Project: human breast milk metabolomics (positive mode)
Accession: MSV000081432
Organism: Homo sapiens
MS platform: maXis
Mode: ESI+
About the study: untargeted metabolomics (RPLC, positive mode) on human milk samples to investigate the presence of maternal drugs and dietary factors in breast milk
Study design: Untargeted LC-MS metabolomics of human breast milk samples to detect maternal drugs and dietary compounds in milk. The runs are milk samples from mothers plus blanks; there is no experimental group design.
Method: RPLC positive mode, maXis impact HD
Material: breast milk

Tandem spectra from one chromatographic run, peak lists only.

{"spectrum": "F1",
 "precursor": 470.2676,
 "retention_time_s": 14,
 "mzs": [214.9187, 250.9417, 216.9498, 232.9301, 470.2703, 222.9439, 401.2158, 150.0918, 198.1129, 234.9570],
 "intensities": [1.00, 0.76, 0.46, 0.44, 0.44, 0.40, 0.36, 0.33, 0.32, 0.30]}

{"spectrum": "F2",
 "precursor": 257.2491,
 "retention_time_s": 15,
 "mzs": [84.9593, 160.9607, 143.0201, 206.9640, 216.9522, 131.0170, 167.0200, 119.0192, 127.0173, 98.9747],
 "intensities": [1.00, 0.72, 0.59, 0.59, 0.51, 0.42, 0.41, 0.40, 0.37, 0.36]}

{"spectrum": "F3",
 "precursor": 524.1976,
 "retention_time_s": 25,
 "mzs": [165.0554, 182.0816, 136.0759, 123.0441, 147.0449, 166.0581, 137.0805, 119.0486, 183.0846, 184.0752],
 "intensities": [1.00, 0.98, 0.97, 0.18, 0.17, 0.14, 0.11, 0.10, 0.09, 0.06]}

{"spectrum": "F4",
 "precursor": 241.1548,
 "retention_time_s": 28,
 "mzs": [241.1542, 97.0280, 129.1070, 140.0492, 93.0689, 110.0769, 188.9778, 132.9558, 128.0251, 182.0685],
 "intensities": [1.00, 0.23, 0.14, 0.11, 0.10, 0.09, 0.09, 0.09, 0.09, 0.08]}

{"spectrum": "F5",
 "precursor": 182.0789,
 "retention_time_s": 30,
 "mzs": [150.0552, 94.0655, 122.0598, 148.0381, 98.9842, 167.0459, 106.0648, 151.0593, 124.9979, 108.0447],
 "intensities": [1.00, 0.56, 0.33, 0.16, 0.14, 0.13, 0.13, 0.12, 0.10, 0.10]}

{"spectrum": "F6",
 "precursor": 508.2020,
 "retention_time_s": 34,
 "mzs": [120.0810, 166.0864, 167.0897, 121.0842, 131.0489, 103.0547, 149.0611, 163.0596, 145.0481, 365.1002],
 "intensities": [1.00, 0.88, 0.12, 0.11, 0.05, 0.05, 0.05, 0.03, 0.03, 0.02]}

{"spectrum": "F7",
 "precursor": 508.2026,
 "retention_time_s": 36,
 "mzs": [120.0812, 166.0863, 121.0828, 167.0893, 149.0598, 365.1037, 145.0491, 103.0543, 163.0630, 131.0503],
 "intensities": [1.00, 0.83, 0.18, 0.15, 0.10, 0.05, 0.04, 0.04, 0.04, 0.04]}

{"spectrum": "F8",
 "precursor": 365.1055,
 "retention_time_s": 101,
 "mzs": [365.1071, 131.0107, 205.9632, 228.9092, 289.2123, 151.0184, 233.9076, 232.9510, 233.9532, 235.9734],
 "intensities": [1.00, 0.20, 0.18, 0.18, 0.18, 0.16, 0.16, 0.15, 0.14, 0.14]}

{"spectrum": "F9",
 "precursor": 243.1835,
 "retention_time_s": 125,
 "mzs": [102.0918, 123.1170, 84.0823, 128.1074, 81.0701, 101.0260, 95.0875, 103.0938, 79.0534, 50.9431],
 "intensities": [1.00, 0.36, 0.18, 0.18, 0.08, 0.08, 0.06, 0.06, 0.05, 0.05]}

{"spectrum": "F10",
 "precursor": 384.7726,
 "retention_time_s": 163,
 "mzs": [202.1083, 102.0910, 145.0492, 123.1155, 84.0787, 85.0659, 163.0147, 334.7388, 145.0685, 162.0897],
 "intensities": [1.00, 0.43, 0.24, 0.22, 0.16, 0.15, 0.15, 0.14, 0.13, 0.13]}

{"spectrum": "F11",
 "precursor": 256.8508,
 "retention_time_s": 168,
 "mzs": [102.0917, 202.1082, 123.1167, 145.0513, 103.0931, 84.0795, 128.1042, 101.0277, 99.0415, 125.1268],
 "intensities": [1.00, 0.46, 0.45, 0.27, 0.17, 0.17, 0.14, 0.12, 0.11, 0.11]}

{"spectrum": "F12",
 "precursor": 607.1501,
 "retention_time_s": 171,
 "mzs": [301.0737, 302.0779, 329.0666, 307.1106, 226.0269, 303.0736, 129.0990, 146.0678, 304.0751, 414.4966],
 "intensities": [1.00, 0.17, 0.14, 0.09, 0.08, 0.07, 0.06, 0.06, 0.05, 0.04]}

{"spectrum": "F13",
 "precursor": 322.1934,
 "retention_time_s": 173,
 "mzs": [202.1080, 102.0917, 260.1122, 145.0510, 203.1147, 203.0538, 123.1160, 81.0695, 84.0799, 99.0475],
 "intensities": [1.00, 0.45, 0.36, 0.36, 0.20, 0.19, 0.17, 0.15, 0.14, 0.12]}

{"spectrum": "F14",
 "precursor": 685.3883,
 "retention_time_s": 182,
 "mzs": [202.1081, 685.3870, 485.2845, 186.0734, 284.1871, 123.1166, 228.1164, 204.0911, 138.0545, 203.1130],
 "intensities": [1.00, 0.45, 0.15, 0.12, 0.12, 0.11, 0.10, 0.10, 0.10, 0.09]}

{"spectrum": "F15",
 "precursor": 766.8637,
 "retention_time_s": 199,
 "mzs": [183.1503, 512.2946, 102.0569, 340.1886, 339.6876, 236.1042, 199.0681, 184.1544, 484.3030, 286.1068],
 "intensities": [1.00, 0.54, 0.45, 0.45, 0.30, 0.29, 0.28, 0.27, 0.26, 0.26]}

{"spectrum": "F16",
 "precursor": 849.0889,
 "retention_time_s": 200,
 "mzs": [358.1958, 183.1499, 211.1438, 359.2019, 261.1418, 187.1482, 217.0892, 87.1021, 226.0988, 102.0553],
 "intensities": [1.00, 0.67, 0.60, 0.26, 0.19, 0.16, 0.15, 0.15, 0.15, 0.14]}

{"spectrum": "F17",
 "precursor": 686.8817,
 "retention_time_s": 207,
 "mzs": [230.1133, 119.0815, 183.1496, 195.0767, 211.1460, 365.2047, 282.1804, 252.1087, 448.2341, 110.0710],
 "intensities": [1.00, 0.67, 0.61, 0.52, 0.42, 0.37, 0.33, 0.32, 0.26, 0.23]}

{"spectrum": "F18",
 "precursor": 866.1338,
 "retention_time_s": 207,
 "mzs": [136.0759, 310.1746, 110.0713, 263.1472, 130.0858, 465.2537, 571.2852, 147.1127, 606.8116, 171.1527],
 "intensities": [1.00, 0.47, 0.43, 0.42, 0.41, 0.40, 0.37, 0.34, 0.31, 0.28]}

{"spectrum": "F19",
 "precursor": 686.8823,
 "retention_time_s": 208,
 "mzs": [230.1138, 119.0824, 183.1495, 195.0768, 211.1444, 448.2284, 110.0720, 282.1799, 178.0477, 413.7270],
 "intensities": [1.00, 0.59, 0.55, 0.50, 0.31, 0.27, 0.24, 0.23, 0.22, 0.20]}

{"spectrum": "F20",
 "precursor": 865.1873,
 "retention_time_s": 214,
 "mzs": [215.1398, 298.1761, 183.1493, 211.1458, 441.2117, 129.0637, 309.1562, 370.1716, 295.1383, 187.1067],
 "intensities": [1.00, 0.61, 0.61, 0.54, 0.37, 0.32, 0.26, 0.25, 0.24, 0.24]}

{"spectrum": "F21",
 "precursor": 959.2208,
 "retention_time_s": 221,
 "mzs": [286.1773, 183.1485, 211.1433, 189.1207, 171.1149, 859.4309, 858.3996, 184.1572, 751.0775, 385.2434],
 "intensities": [1.00, 0.31, 0.24, 0.19, 0.13, 0.11, 0.09, 0.08, 0.08, 0.08]}

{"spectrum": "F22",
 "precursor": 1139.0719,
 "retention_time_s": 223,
 "mzs": [286.1758, 211.1461, 183.1479, 120.0801, 287.1789, 204.0831, 990.5105, 98.0667, 214.0809, 212.1493],
 "intensities": [1.00, 0.30, 0.21, 0.18, 0.17, 0.13, 0.10, 0.10, 0.09, 0.09]}

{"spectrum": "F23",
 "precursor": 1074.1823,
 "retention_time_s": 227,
 "mzs": [286.1776, 211.1458, 183.1494, 287.1838, 385.2447, 184.1530, 86.0991, 846.0995, 978.7816, 189.1248],
 "intensities": [1.00, 0.31, 0.26, 0.10, 0.07, 0.07, 0.07, 0.06, 0.05, 0.05]}

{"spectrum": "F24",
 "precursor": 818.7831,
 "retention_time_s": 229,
 "mzs": [199.1446, 226.1204, 169.1341, 171.1500, 227.1049, 197.1274, 699.3340, 198.1235, 101.0756, 200.1433],
 "intensities": [1.00, 0.43, 0.39, 0.34, 0.25, 0.18, 0.18, 0.16, 0.14, 0.14]}

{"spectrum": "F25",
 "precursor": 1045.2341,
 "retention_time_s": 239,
 "mzs": [372.1503, 280.1649, 243.1107, 862.4740, 485.2338, 226.0813, 784.9494, 169.1325, 197.1288, 598.3181],
 "intensities": [1.00, 0.60, 0.59, 0.48, 0.48, 0.40, 0.39, 0.37, 0.36, 0.36]}

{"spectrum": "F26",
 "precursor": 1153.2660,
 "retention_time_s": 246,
 "mzs": [333.0608, 334.0632, 355.0367, 335.0544, 1007.1025, 426.2361, 204.0827, 572.8366, 101.0711, 311.0807],
 "intensities": [1.00, 0.28, 0.20, 0.19, 0.18, 0.14, 0.14, 0.14, 0.12, 0.11]}

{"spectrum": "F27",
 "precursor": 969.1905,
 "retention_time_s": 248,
 "mzs": [333.0676, 659.1099, 660.1133, 385.0522, 311.0830, 661.1090, 334.0679, 387.0622, 226.1216, 355.0477],
 "intensities": [1.00, 0.70, 0.34, 0.33, 0.29, 0.20, 0.19, 0.14, 0.13, 0.13]}

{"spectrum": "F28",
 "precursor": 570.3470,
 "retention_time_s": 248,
 "mzs": [184.0762, 104.1075, 202.1109, 258.1120, 385.0450, 552.3392, 333.0715, 553.3422, 452.2527, 516.3170],
 "intensities": [1.00, 0.37, 0.13, 0.11, 0.10, 0.09, 0.09, 0.08, 0.08, 0.08]}

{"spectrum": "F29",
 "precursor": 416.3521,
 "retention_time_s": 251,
 "mzs": [416.3505, 414.3393, 175.1143, 152.0438, 330.3553, 191.9655, 299.9695, 135.0765, 360.9708, 394.1612],
 "intensities": [1.00, 0.06, 0.05, 0.05, 0.05, 0.05, 0.05, 0.05, 0.05, 0.05]}

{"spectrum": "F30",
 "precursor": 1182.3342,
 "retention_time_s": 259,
 "mzs": [298.2127, 185.1300, 411.2982, 598.3159, 785.4582, 169.1379, 862.4796, 280.1635, 1144.6466, 253.2001],
 "intensities": [1.00, 0.56, 0.34, 0.29, 0.23, 0.22, 0.22, 0.21, 0.21, 0.20]}
